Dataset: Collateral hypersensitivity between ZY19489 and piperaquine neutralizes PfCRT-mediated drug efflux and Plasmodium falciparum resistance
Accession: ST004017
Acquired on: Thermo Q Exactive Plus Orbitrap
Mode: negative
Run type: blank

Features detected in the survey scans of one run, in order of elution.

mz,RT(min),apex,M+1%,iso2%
399.360,20.42,6.1e4,-,-
390.231,20.42,6.0e4,-,-
540.476,20.42,5.8e4,-,-
459.289,20.42,5.7e4,-,-
452.351,20.42,5.5e4,-,-
346.261,20.43,5.0e5,19,15
262.182,20.43,4.5e5,18,-
466.367,20.43,3.2e5,32,-
288.219,20.43,3.1e5,16,-
441.371,20.43,1.9e5,26,-
304.193,20.43,7.8e4,-,-
433.249,20.43,7.3e4,-,-
442.330,20.43,7.1e4,-,-
466.319,20.43,6.0e4,-,-
257.167,20.43,5.8e4,-,-
416.024,20.43,5.2e4,-,-
500.372,20.43,5.2e4,-,-
415.355,20.44,3.4e5,27,-
422.293,20.44,1.7e5,-,-
417.298,20.44,1.1e5,-,-
457.292,20.44,1.1e5,-,-
400.272,20.44,8.7e4,-,-
335.230,20.44,7.7e4,-,-
320.182,20.44,7.5e4,-,-
460.369,20.44,7.5e4,-,-
452.303,20.44,6.9e4,-,-
373.234,20.44,6.4e4,-,-
413.285,20.44,5.9e4,-,-
368.201,20.44,5.3e4,-,-
349.287,20.44,5.1e4,-,-
479.314,20.45,5.3e5,24,-
392.246,20.45,3.2e5,25,-
333.233,20.45,2.2e5,-,-
297.256,20.45,1.4e5,-,-
441.291,20.45,1.1e5,-,-
386.276,20.45,8.8e4,-,-
279.245,20.45,7.2e4,-,-
405.291,20.45,6.7e4,-,-
487.377,20.45,6.0e4,-,-
265.201,20.45,5.2e4,-,-
375.243,20.46,4.0e5,19,27
336.256,20.46,2.3e5,20,-
525.429,20.46,8.1e4,-,-
364.262,20.46,8.1e4,-,-
422.340,20.46,7.0e4,-,-
458.269,20.46,6.0e4,-,-
436.320,20.46,5.9e4,-,-
407.251,20.46,5.2e4,-,-
297.154,20.47,5.3e5,16,-
465.299,20.47,4.7e5,28,-
457.330,20.47,2.6e5,25,-
291.180,20.47,1.0e5,-,-
508.413,20.47,9.9e4,-,-
441.254,20.47,8.7e4,-,-
470.398,20.47,8.6e4,-,-
433.358,20.47,8.5e4,-,-
381.314,20.47,8.1e4,-,-
267.234,20.47,5.5e4,-,-
438.335,20.47,5.5e4,-,-
274.203,20.47,5.2e4,-,-
320.224,20.48,4.2e5,23,-
437.340,20.48,3.5e5,28,-
467.387,20.48,1.6e5,32,-
369.314,20.48,1.0e5,-,-
407.264,20.48,8.3e4,-,-
350.254,20.48,7.2e4,-,-
482.314,20.48,6.7e4,-,-
339.303,20.48,6.4e4,-,-
456.391,20.48,5.6e4,-,-
424.345,20.49,5.4e5,27,-
445.279,20.49,1.8e5,-,-
408.260,20.49,1.7e5,-,-
390.339,20.49,1.2e5,-,-
333.228,20.49,9.8e4,-,-
460.291,20.49,6.6e4,-,-
484.450,20.49,5.8e4,-,-
446.276,20.50,3.8e5,18,-
405.277,20.50,2.5e5,-,-
384.277,20.50,1.8e5,-,-
315.255,20.50,1.1e5,-,-
410.366,20.50,9.7e4,-,-
300.238,20.50,6.6e4,-,-
346.204,20.50,6.2e4,-,-
257.213,20.50,5.7e4,-,-
271.192,20.50,5.3e4,-,-
405.315,20.51,3.2e5,19,-
380.293,20.51,1.1e5,-,-
337.210,20.51,1.0e5,-,-
375.280,20.51,8.6e4,-,-
442.294,20.51,6.8e4,-,-
467.278,20.51,5.8e4,-,-
426.243,20.51,5.7e4,-,-
379.275,20.51,5.2e4,-,-
404.282,20.52,5.2e5,24,-
332.225,20.52,4.6e5,-,-
440.259,20.52,2.9e5,31,31
298.240,20.52,2.5e5,-,-
323.272,20.52,2.3e5,-,-
254.177,20.52,1.1e5,-,-
368.246,20.53,4.3e5,22,-
537.393,20.53,1.7e5,-,-
531.365,20.53,7.2e4,-,-
554.419,20.53,5.5e4,-,-
423.288,20.54,2.7e5,24,-
326.199,20.54,2.0e5,-,-
374.235,20.54,1.6e5,-,-
316.170,20.54,1.2e5,-,-
410.293,20.54,8.6e4,-,-
360.220,20.54,6.3e4,-,-
321.220,20.54,6.2e4,-,-
391.298,20.54,6.1e4,-,-
456.382,20.54,5.7e4,-,-
267.198,20.54,5.3e4,-,-
366.278,20.54,5.3e4,-,-
254.250,20.55,3.0e5,-,-
335.212,20.55,3.0e5,-,-
378.230,20.55,2.6e5,25,-
467.314,20.55,1.6e5,-,-
475.319,20.55,1.2e5,-,-
507.345,20.55,9.2e4,-,-
414.316,20.55,8.9e4,-,-
295.240,20.55,6.5e4,-,-
348.267,20.55,6.3e4,-,-
433.347,20.55,6.3e4,-,-
540.403,20.55,5.9e4,-,-
416.315,20.55,5.9e4,-,-
418.262,20.55,5.6e4,-,-
419.294,20.56,5.4e5,-,-
407.293,20.56,3.6e5,24,-
433.309,20.56,3.1e5,28,-
463.303,20.56,3.0e5,-,-
371.329,20.56,2.8e5,22,-
362.235,20.56,2.3e5,-,-
398.293,20.56,2.2e5,22,-
420.277,20.56,1.8e5,-,-
493.330,20.56,1.5e5,-,-
462.306,20.56,1.5e5,-,-
345.241,20.56,1.4e5,-,-
372.277,20.56,1.3e5,-,-
437.376,20.56,1.1e5,-,-
362.271,20.56,9.6e4,-,-
290.177,20.56,7.4e4,-,-
469.285,20.56,6.8e4,-,-
443.270,20.56,6.4e4,-,-
418.299,20.56,6.3e4,-,-
408.241,20.56,6.0e4,-,-
410.312,20.56,5.8e4,-,-
392.282,20.56,5.1e4,-,-
414.299,20.56,4.9e5,26,-
401.259,20.56,2.3e5,-,-
393.255,20.56,1.1e5,-,-
426.288,20.56,8.0e4,-,-
374.248,20.56,6.9e4,-,-
477.371,20.56,6.9e4,-,-
403.256,20.56,6.4e4,-,-
358.240,20.56,6.3e4,-,-
375.261,20.56,6.2e4,-,-
399.244,20.56,5.2e4,-,-
313.182,20.57,4.2e5,22,-
305.177,20.57,2.1e5,-,-
372.241,20.57,1.1e5,-,-
399.361,20.57,1.0e5,-,-
447.309,20.57,7.8e4,-,-
285.227,20.57,6.8e4,-,-
473.340,20.57,5.6e4,-,-
366.266,20.58,2.0e5,-,-
420.361,20.58,1.6e5,-,-
320.201,20.58,8.4e4,-,-
407.251,20.58,5.8e4,-,-
375.200,20.58,5.6e4,-,-
307.277,20.58,5.3e4,-,-
355.298,20.59,5.0e5,23,-
439.275,20.59,2.0e5,33,29
535.377,20.59,8.4e4,-,-
533.434,20.59,6.8e4,-,-
263.166,20.59,6.7e4,-,-
460.309,20.59,6.7e4,-,-
334.204,20.59,6.5e4,-,-
524.445,20.59,5.5e4,-,-
447.325,20.60,1.1e5,-,-
491.351,20.61,1.1e5,-,-
468.346,20.61,9.5e4,-,-
472.413,20.61,5.8e4,-,-
493.403,20.61,5.7e4,-,-
429.371,20.62,1.8e5,26,-
453.291,20.62,1.0e5,-,-
473.220,20.63,3.5e5,30,-
389.283,20.63,2.2e5,31,-
402.288,20.63,9.5e4,-,-
503.315,20.63,7.0e4,-,-
455.387,20.64,4.8e5,29,-
477.335,20.64,3.7e5,30,-
456.427,20.64,2.2e5,-,-
517.441,20.64,1.8e5,25,-
433.249,20.64,1.5e5,-,-
556.435,20.64,1.1e5,-,-
485.223,20.64,8.2e4,-,-
471.265,20.64,8.0e4,-,-
461.325,20.64,7.6e4,-,-
420.325,20.64,7.1e4,-,-
